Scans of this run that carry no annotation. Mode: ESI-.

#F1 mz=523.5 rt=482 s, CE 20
{"msms": [[523.3, 100], [477.2, 38], [379.0, 22], [403.0, 22], [503.9, 19], [363.0, 19], [405.2, 18], [339.0, 17], [483.0, 16], [359.0, 15], [502.9, 15], [427.3, 15], [320.0, 13], [335.0, 13], [463.0, 12], [444.0, 11], [382.9, 10], [133.1, 9], [355.0, 9], [377.0, 9], [414.9, 9], [419.9, 9], [319.0, 9], [437.9, 9], [505.2, 8], [422.9, 8], [379.9, 8], [418.9, 8], [315.0, 7], [423.9, 7], [443.0, 7], [357.1, 7], [407.0, 7], [484.0, 7], [400.9, 6], [350.9, 6]]}

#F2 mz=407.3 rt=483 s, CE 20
{"msms": [[407.0, 100], [347.0, 76], [366.9, 70], [386.9, 60], [407.2, 54], [319.1, 44], [307.0, 43], [327.0, 31], [292.9, 28], [299.0, 26], [261.0, 17], [323.0, 16], [361.0, 15], [321.0, 15], [303.0, 14], [221.1, 13], [339.2, 12], [255.0, 12], [389.0, 12], [359.0, 10], [347.4, 9], [283.0, 8], [295.0, 8], [305.1, 8], [213.1, 8], [232.9, 8], [338.9, 8], [147.1, 7], [275.0, 7], [349.0, 7], [234.0, 6], [219.0, 5], [243.0, 5], [265.0, 5], [220.9, 4], [239.0, 4]]}

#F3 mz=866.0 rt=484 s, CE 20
{"msms": [[598.0, 100], [503.9, 63], [575.9, 54], [586.0, 51], [601.8, 37], [385.9, 34], [594.0, 34], [661.9, 34], [633.9, 31], [639.8, 31], [508.0, 29], [573.0, 29], [621.9, 29], [632.0, 29], [397.9, 26], [490.1, 26], [502.0, 26], [550.0, 26], [707.9, 26], [865.8, 26], [394.9, 23], [423.9, 23], [866.0, 23], [471.2, 20], [557.8, 20], [681.8, 17], [367.0, 14], [486.9, 14], [595.9, 14], [622.5, 14], [801.4, 14], [845.9, 14], [374.0, 11], [378.9, 11], [478.0, 11], [555.9, 11]]}

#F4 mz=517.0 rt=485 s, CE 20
{"msms": [[516.9, 100], [496.9, 37], [353.0, 36], [436.9, 36], [456.9, 25], [416.9, 25], [476.9, 24], [372.9, 21], [392.9, 17], [307.0, 15], [376.9, 15], [333.0, 15], [329.0, 15], [396.9, 13], [312.9, 12], [304.9, 11], [429.0, 10], [339.0, 10], [350.9, 9], [303.0, 9], [369.0, 9], [309.0, 8], [391.0, 8], [408.9, 8], [410.9, 8], [357.0, 7], [347.0, 7], [342.9, 7], [412.9, 7], [437.2, 6], [367.0, 6], [310.1, 6], [325.0, 6], [380.9, 6], [400.9, 6], [355.0, 6]]}

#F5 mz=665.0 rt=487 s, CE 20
{"msms": [[664.9, 100], [500.9, 62], [339.1, 54], [644.9, 52], [414.9, 50], [480.9, 46], [564.9, 46], [665.2, 40], [584.9, 39], [461.0, 36], [520.9, 34], [604.9, 34], [440.9, 33], [624.9, 32], [416.9, 31], [560.9, 30], [374.9, 29], [400.9, 29], [518.9, 29], [376.9, 28], [544.9, 28], [349.0, 28], [458.9, 26], [478.9, 26], [450.9, 26], [341.0, 25], [345.0, 25], [395.0, 25], [456.9, 25], [438.9, 23], [391.0, 22], [397.0, 22], [366.9, 21], [409.1, 20], [472.8, 20], [541.0, 20]]}

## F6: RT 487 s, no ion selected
{"msms": [[724.0, 100], [466.9, 8], [430.0, 8], [610.0, 8], [494.0, 5], [402.0, 3], [542.8, 3], [489.4, 3]]}

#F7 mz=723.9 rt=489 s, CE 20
{"msms": [[283.2, 100], [284.2, 14], [457.2, 13], [283.5, 6]]}

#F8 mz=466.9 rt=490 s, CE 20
{"msms": [[466.9, 100], [446.9, 50], [303.0, 41], [343.0, 36], [427.0, 36], [406.9, 31], [340.9, 27], [347.0, 23], [321.0, 21], [387.0, 20], [359.0, 17], [363.0, 17], [313.1, 17], [323.0, 17], [319.0, 14], [339.0, 14], [380.9, 12], [399.0, 12], [360.9, 11], [279.0, 10], [311.5, 10], [366.9, 10], [407.2, 10], [382.8, 9], [283.0, 9], [297.1, 9], [193.1, 7], [315.0, 7], [343.8, 7], [345.0, 7], [370.9, 6], [167.1, 6], [301.0, 6], [323.6, 6], [337.0, 6], [364.9, 6]]}

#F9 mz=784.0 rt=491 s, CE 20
{"msms": [[783.9, 100], [580.0, 81], [663.9, 81], [723.9, 81], [485.9, 69], [763.8, 63], [575.9, 61], [443.8, 48], [683.9, 45], [578.0, 43], [599.8, 43], [533.9, 42], [466.9, 40], [743.8, 40], [619.9, 39], [471.9, 37], [541.9, 37], [452.1, 36], [479.1, 36], [385.0, 33], [407.0, 33], [366.9, 31], [383.0, 30], [405.1, 30], [551.9, 30], [553.8, 30], [703.9, 30], [465.0, 28], [446.9, 27], [559.8, 27], [320.1, 24], [487.8, 24], [499.9, 24], [511.0, 24], [558.0, 24], [113.1, 22]]}

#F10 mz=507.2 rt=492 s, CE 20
{"msms": [[255.2, 100], [486.9, 27], [225.1, 24], [461.3, 18], [506.9, 18], [197.2, 17], [285.2, 15], [407.0, 15], [466.9, 15], [255.6, 12], [507.4, 11], [387.0, 11], [181.2, 10], [362.9, 9], [427.0, 9], [343.0, 7], [299.0, 7], [317.0, 7], [359.0, 6], [331.0, 6], [365.0, 5], [322.9, 5], [382.9, 5], [507.1, 5], [279.0, 4], [488.9, 4], [447.0, 4], [303.2, 3], [340.9, 3], [333.0, 3], [359.3, 3], [384.9, 3], [439.4, 3], [403.0, 2], [319.0, 2], [337.5, 2]]}

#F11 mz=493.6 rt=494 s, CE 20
{"msms": [[494.0, 100], [493.2, 82], [308.9, 53], [473.9, 41], [413.9, 31], [305.0, 29], [383.9, 18], [374.0, 16], [393.9, 15], [363.1, 14], [380.0, 12], [453.9, 12], [433.9, 11], [365.9, 9], [334.0, 9], [348.2, 7], [430.0, 7], [447.2, 7], [338.0, 6], [388.1, 6], [389.9, 6], [202.9, 5], [311.9, 5], [329.9, 5], [311.0, 4], [325.1, 4], [432.9, 4], [445.9, 4], [216.9, 3], [233.0, 3], [298.0, 3], [354.0, 3], [349.9, 3], [402.9, 3], [322.0, 2], [368.1, 2]]}

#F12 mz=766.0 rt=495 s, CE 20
{"msms": [[765.9, 100], [766.3, 74], [705.9, 44], [563.5, 42], [745.9, 42], [492.8, 40], [581.9, 40], [601.9, 38], [565.5, 37], [325.1, 35], [475.9, 35], [388.0, 33], [493.9, 33], [470.0, 32], [381.0, 31], [543.9, 31], [707.9, 31], [685.9, 31], [398.0, 30], [407.1, 30], [483.9, 30], [725.9, 30], [418.0, 29], [521.8, 29], [502.0, 28], [565.9, 26], [577.9, 26], [597.9, 26], [395.9, 24], [436.9, 24], [625.9, 24], [333.0, 23], [440.9, 23], [501.8, 23], [643.9, 23], [541.9, 22]]}

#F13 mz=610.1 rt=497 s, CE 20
{"msms": [[609.9, 100], [465.9, 63], [425.9, 46], [509.9, 32], [549.8, 32], [305.4, 31], [446.0, 29], [589.9, 29], [427.9, 25], [518.8, 24], [402.2, 23], [352.9, 22], [307.1, 22], [333.0, 22], [338.2, 22], [529.9, 22], [284.2, 21], [503.9, 21], [569.9, 21], [313.0, 20], [485.9, 19], [469.9, 18], [172.1, 17], [348.0, 16], [406.0, 16], [345.9, 14], [382.0, 14], [386.0, 14], [336.9, 13], [387.9, 13], [244.9, 12], [265.0, 11], [354.0, 11], [358.0, 10], [267.0, 9], [293.0, 8]]}

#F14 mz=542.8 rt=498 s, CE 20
{"msms": [[542.9, 100], [359.0, 55], [502.9, 47], [462.9, 37], [522.9, 37], [378.9, 33], [482.9, 29], [399.0, 27], [339.0, 22], [442.9, 22], [418.9, 21], [319.0, 20], [402.9, 18], [423.0, 17], [331.0, 16], [357.0, 15], [377.0, 14], [299.0, 13], [301.0, 13], [337.0, 12], [350.9, 12], [315.0, 11], [416.9, 11], [311.0, 11], [354.9, 11], [313.1, 10], [335.0, 10], [391.0, 10], [436.9, 10], [323.0, 9], [438.9, 9], [329.0, 9], [394.9, 9], [374.9, 8], [307.0, 8], [309.0, 8]]}

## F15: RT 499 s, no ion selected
{"msms": [[452.2, 100], [470.8, 67], [489.2, 60], [532.4, 33]]}

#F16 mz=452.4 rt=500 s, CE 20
{"msms": [[406.2, 100], [392.9, 73], [432.9, 64], [328.9, 55], [306.9, 54], [309.0, 53], [372.9, 53], [307.9, 51], [366.9, 51], [353.0, 50], [412.9, 48], [452.3, 47], [432.0, 32], [322.9, 32], [348.9, 29], [303.1, 28], [305.0, 27], [384.9, 26], [405.1, 25], [391.9, 23], [316.9, 22], [257.1, 21], [344.0, 21], [201.0, 20], [332.0, 20], [360.9, 20], [278.9, 19], [237.0, 18], [332.9, 18], [371.8, 17], [171.1, 16], [269.1, 16], [316.0, 15], [172.1, 14], [211.1, 14], [373.2, 14]]}

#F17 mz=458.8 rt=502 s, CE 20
{"msms": [[458.9, 100], [459.2, 72], [438.9, 42], [398.9, 39], [315.0, 32], [378.9, 29], [359.0, 26], [418.9, 24], [373.0, 23], [313.0, 18], [355.0, 18], [335.0, 15], [307.0, 15], [339.0, 13], [333.0, 13], [295.0, 12], [374.9, 11], [353.0, 9], [412.6, 8], [319.0, 8], [440.7, 8], [271.0, 7], [390.9, 7], [394.9, 6], [291.0, 6], [331.0, 5], [283.0, 5], [327.0, 5], [370.9, 5], [285.0, 5], [323.0, 5], [376.8, 5], [325.2, 4], [333.2, 4], [351.0, 4], [355.4, 4]]}

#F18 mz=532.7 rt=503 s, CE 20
{"msms": [[532.9, 100], [452.9, 62], [368.9, 51], [472.9, 49], [388.9, 45], [432.9, 40], [512.9, 38], [349.0, 37], [492.9, 29], [409.0, 28], [341.0, 27], [392.9, 26], [329.0, 26], [309.0, 25], [412.9, 24], [303.0, 21], [321.0, 20], [322.9, 19], [325.0, 18], [305.0, 17], [385.0, 17], [351.0, 16], [372.9, 16], [342.9, 15], [345.0, 15], [446.9, 15], [382.9, 14], [367.0, 14], [346.9, 13], [514.9, 13], [532.5, 12], [358.9, 12], [428.9, 12], [316.9, 12], [329.7, 10], [331.0, 10]]}

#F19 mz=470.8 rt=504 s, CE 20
{"msms": [[470.9, 100], [430.9, 47], [450.9, 36], [391.0, 27], [307.0, 24], [370.9, 22], [327.0, 21], [347.0, 21], [350.9, 16], [410.9, 15], [319.0, 12], [299.0, 12], [366.9, 11], [368.2, 11], [341.0, 11], [323.0, 10], [384.9, 10], [367.1, 10], [342.9, 9], [333.0, 8], [363.0, 8], [344.9, 7], [325.0, 7], [298.1, 7], [451.3, 7], [303.0, 6], [305.0, 6], [382.9, 6], [229.0, 5], [300.9, 5], [164.1, 5], [307.2, 5], [365.0, 5], [395.0, 5], [279.0, 5], [309.0, 4]]}

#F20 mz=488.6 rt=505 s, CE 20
{"msms": [[359.1, 100], [427.1, 56], [488.9, 11], [359.6, 5], [449.0, 4], [468.9, 3], [364.9, 3], [388.9, 2], [400.9, 2], [443.1, 2], [305.0, 2], [345.1, 2], [428.9, 2]]}

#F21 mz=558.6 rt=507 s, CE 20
{"msms": [[558.9, 100], [498.9, 34], [518.9, 28], [478.9, 27], [394.9, 25], [538.9, 25], [438.9, 24], [374.9, 24], [458.9, 24], [354.9, 24], [414.9, 22], [392.9, 18], [335.0, 18], [418.9, 15], [347.0, 15], [331.0, 14], [454.9, 14], [333.0, 13], [345.0, 12], [434.8, 12], [372.9, 12], [315.0, 12], [323.0, 12], [470.9, 11], [386.9, 11], [369.1, 11], [406.9, 11], [329.0, 11], [495.0, 10], [325.0, 10], [341.0, 10], [380.9, 10], [412.9, 10], [512.8, 10], [326.9, 9], [430.9, 9]]}

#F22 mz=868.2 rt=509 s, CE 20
{"msms": [[542.9, 100], [575.9, 95], [683.8, 92], [767.9, 90], [511.0, 85], [743.8, 85], [789.9, 82], [847.9, 82], [357.0, 77], [448.9, 77], [621.9, 77], [594.0, 72], [464.9, 69], [324.1, 67], [334.9, 67], [353.9, 67], [541.8, 67], [643.8, 64], [534.9, 62], [623.9, 59], [343.9, 56], [479.9, 56], [644.2, 56], [450.9, 54], [459.0, 51], [488.9, 51], [325.0, 49], [487.8, 49], [550.0, 49], [376.0, 46], [410.0, 46], [447.0, 46], [524.8, 46], [550.9, 46], [850.8, 46], [433.0, 44]]}

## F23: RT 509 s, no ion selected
{"msms": [[407.0, 100], [413.4, 100]]}

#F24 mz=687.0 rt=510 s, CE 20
{"msms": [[686.9, 100], [666.9, 69], [399.0, 46], [522.9, 43], [646.8, 37], [606.9, 32], [626.9, 31], [500.9, 28], [566.9, 28], [335.0, 27], [526.8, 26], [478.9, 25], [405.0, 23], [668.9, 23], [427.0, 23], [390.9, 22], [411.0, 22], [422.9, 22], [481.0, 22], [412.9, 22], [417.0, 22], [514.9, 22], [542.8, 22], [502.9, 21], [474.8, 20], [518.9, 20], [482.9, 19], [550.9, 19], [366.9, 17], [438.9, 17], [484.9, 17], [580.8, 17], [466.9, 16], [470.9, 16], [564.9, 16], [418.9, 16]]}

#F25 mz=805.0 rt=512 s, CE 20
{"msms": [[804.8, 100], [600.9, 62], [560.9, 52], [580.9, 46], [520.9, 41], [476.9, 40], [509.9, 39], [785.0, 39], [417.0, 39], [664.9, 39], [644.9, 38], [764.8, 38], [724.9, 37], [556.9, 37], [516.9, 36], [453.0, 34], [492.9, 34], [515.1, 34], [620.9, 33], [704.9, 33], [454.9, 32], [638.9, 32], [446.9, 31], [558.9, 30], [507.0, 29], [576.9, 29], [684.9, 29], [461.0, 28], [640.9, 28], [568.9, 28], [367.0, 27], [504.9, 27], [582.9, 27], [426.9, 26], [596.8, 26], [456.9, 25]]}

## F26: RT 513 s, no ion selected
{"msms": [[429.1, 100], [489.6, 35], [879.0, 15]]}

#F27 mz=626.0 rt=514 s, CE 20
{"msms": [[284.2, 100], [189.0, 4], [288.2, 2], [626.0, 2]]}

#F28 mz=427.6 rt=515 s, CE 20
{"msms": [[427.8, 100], [370.1, 49], [169.0, 40], [171.2, 31], [368.0, 30], [153.0, 22], [235.1, 22], [347.2, 22], [407.9, 22], [318.0, 18], [381.3, 18], [348.1, 16], [320.0, 15], [363.2, 15]]}

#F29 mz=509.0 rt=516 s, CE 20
{"msms": [[508.9, 100], [448.9, 53], [468.9, 48], [365.0, 44], [488.9, 41], [325.0, 41], [441.2, 34], [385.0, 32], [428.9, 32], [345.0, 31], [305.1, 28], [380.9, 25], [321.0, 22], [420.9, 22], [341.0, 21], [369.0, 19], [362.9, 18], [382.9, 17], [360.9, 16], [343.0, 16], [316.9, 15], [404.9, 15], [408.9, 15], [301.0, 12], [402.8, 12], [337.0, 11], [425.0, 11], [400.9, 10], [329.1, 10], [463.3, 10], [313.0, 9], [388.9, 9], [367.0, 9], [303.1, 8], [371.0, 8], [338.9, 8]]}

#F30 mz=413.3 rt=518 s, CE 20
{"msms": [[353.0, 100], [392.9, 67], [372.9, 64], [313.0, 48], [307.0, 45], [333.0, 37], [309.0, 31], [267.0, 26], [317.0, 23], [269.0, 18], [395.0, 18], [305.0, 18], [327.0, 14], [289.0, 13], [323.1, 12], [153.1, 12], [217.0, 12], [298.9, 11], [331.4, 11], [284.9, 10], [325.1, 9], [364.9, 9], [113.0, 8], [393.9, 8], [229.0, 8], [249.0, 8], [275.0, 8], [287.0, 7], [335.0, 7], [342.9, 7], [257.0, 7], [265.0, 7], [165.2, 6], [320.9, 6], [261.0, 6], [147.0, 6]]}

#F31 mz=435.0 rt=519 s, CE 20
{"msms": [[435.0, 100], [374.9, 22], [414.9, 18], [395.0, 16], [311.0, 15], [306.9, 15], [331.0, 14], [355.0, 12], [309.0, 8], [326.9, 8], [329.0, 7], [334.9, 7], [369.1, 7], [351.0, 6], [343.1, 6], [348.9, 5], [215.1, 4], [302.9, 4], [305.0, 3], [371.1, 3], [299.0, 3], [315.0, 3], [218.9, 3], [267.0, 3], [366.9, 3], [249.1, 3], [193.0, 3], [332.9, 3], [415.5, 3], [255.2, 2], [281.1, 2], [321.0, 2], [336.9, 2], [347.0, 2], [416.9, 2], [386.9, 2]]}

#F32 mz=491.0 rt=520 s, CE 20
{"msms": [[361.1, 100], [429.1, 66], [490.9, 13], [360.2, 12], [430.9, 8], [470.8, 7], [491.2, 6], [390.9, 4], [445.1, 4], [410.9, 4], [407.0, 4], [359.1, 4], [405.0, 4], [427.1, 3], [371.0, 3], [366.9, 3], [450.9, 3], [428.1, 3], [346.9, 3], [327.0, 2], [387.0, 2], [319.0, 2]]}

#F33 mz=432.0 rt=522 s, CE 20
{"msms": [[431.9, 100], [175.0, 56], [392.0, 36], [155.1, 29], [351.9, 26], [411.9, 25], [371.9, 23], [172.1, 22], [326.1, 21], [219.0, 20], [332.1, 18], [259.0, 16], [299.9, 14], [195.0, 12], [412.3, 12], [242.0, 11], [199.1, 10], [354.0, 9], [413.7, 9], [308.0, 8], [308.5, 8], [311.9, 8], [317.9, 7], [175.3, 6], [263.9, 6], [232.9, 6], [248.1, 6], [323.9, 5], [258.2, 5], [320.1, 5], [346.0, 5], [367.9, 5], [403.9, 5], [240.9, 4], [343.9, 4], [372.1, 4]]}

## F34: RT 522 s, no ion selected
{"msms": [[407.6, 100], [500.0, 67]]}

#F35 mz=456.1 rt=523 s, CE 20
{"msms": [[284.2, 100], [455.9, 9], [284.7, 5], [376.0, 4], [416.0, 3], [332.0, 3], [435.9, 3], [336.0, 3], [370.0, 3], [312.1, 2], [189.0, 2]]}

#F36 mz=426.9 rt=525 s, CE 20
{"msms": [[427.1, 100], [366.9, 5], [406.9, 5], [343.0, 4], [386.9, 4], [346.9, 4], [319.0, 2], [305.0, 2], [303.0, 1], [263.0, 1], [327.0, 1], [321.0, 1], [291.0, 1], [293.0, 1], [303.2, 1], [233.0, 1], [255.1, 1], [323.0, 1], [383.1, 1], [339.0, 1], [381.2, 1], [271.0, 1], [299.0, 1], [301.0, 1], [311.0, 1]]}

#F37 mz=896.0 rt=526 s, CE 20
{"msms": [[438.0, 100], [675.9, 94], [321.1, 78], [895.9, 78], [695.8, 57], [523.0, 50], [587.9, 48], [755.9, 46], [875.9, 46], [572.0, 41], [179.1, 39], [668.0, 39], [538.8, 37], [578.9, 37], [581.0, 37], [394.0, 33], [510.9, 33], [645.8, 33], [729.8, 33], [711.9, 31], [835.8, 31], [300.9, 30], [371.0, 30], [451.0, 30], [618.8, 30], [378.9, 28], [331.0, 26], [410.0, 26], [507.9, 26], [629.8, 26], [599.8, 24], [608.0, 24], [319.0, 22], [355.0, 22], [404.0, 22], [505.8, 22]]}

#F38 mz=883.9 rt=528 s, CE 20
{"msms": [[417.1, 100], [303.2, 48], [579.2, 37], [884.0, 23], [417.6, 14], [418.2, 10], [281.2, 10], [439.1, 8], [601.1, 7], [602.1, 7], [297.9, 6], [304.3, 6], [580.2, 6], [297.3, 6], [556.0, 6], [259.5, 5], [498.8, 5], [633.9, 5], [223.0, 5], [507.3, 5], [763.9, 4], [303.7, 4], [435.2, 4], [461.9, 4], [549.9, 4], [223.1, 4], [557.9, 4], [383.0, 3], [590.0, 2]]}

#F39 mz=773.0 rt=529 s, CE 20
{"msms": [[772.8, 100], [712.9, 37], [504.9, 34], [648.8, 31], [692.8, 27], [568.9, 26], [732.9, 26], [395.0, 24], [566.9, 23], [528.9, 22], [424.9, 20], [508.9, 20], [752.9, 20], [520.9, 20], [632.9, 20], [589.0, 19], [404.9, 19], [488.9, 19], [454.9, 18], [557.0, 18], [773.3, 18], [502.9, 17], [390.9, 17], [666.9, 17], [329.0, 16], [652.9, 16], [445.0, 16], [319.1, 16], [565.0, 16], [672.9, 16], [323.1, 15], [434.9, 15], [492.8, 15], [498.9, 15], [604.9, 15], [546.9, 14]]}

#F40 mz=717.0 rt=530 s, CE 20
{"msms": [[716.9, 100], [696.9, 81], [492.9, 77], [517.0, 77], [341.0, 72], [596.9, 66], [510.9, 59], [459.0, 56], [590.8, 55], [343.1, 47], [393.0, 47], [676.9, 47], [317.0, 45], [437.0, 43], [572.9, 42], [444.9, 41], [512.9, 41], [482.9, 40], [464.9, 39], [577.1, 39], [373.0, 36], [319.0, 35], [504.9, 34], [452.9, 33], [532.9, 33], [636.9, 33], [717.1, 33], [438.9, 32], [616.9, 32], [488.9, 31], [361.0, 30], [536.9, 30], [324.9, 29], [375.0, 29], [376.9, 29], [413.0, 29]]}

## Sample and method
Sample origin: Mus musculus
MS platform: ABI Sciex 5500 QTrap
Preparation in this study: Lens homogenized in PBS, chloroform/methanol extraction with NaCl phase separation, dried organic phase reconstituted in chloroform/methanol; reversed-phase C18 LC, negative mode on ABI Sciex 5500 QTrap (EMS with IDA, precursor scans).
Method: precursor scan 283, negative mode, C18
Time: embryonic day 18.5
Genotype: wild type
Material: embryonic eye lens
Run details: chromatography: Reversed phase; Thermo Accucore C18 (100 x 4.6mm, 2um)
Data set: Deficiency in glutathione peroxidase 4 (GPX4) results in abnormal lens development and newborn cataract
Repository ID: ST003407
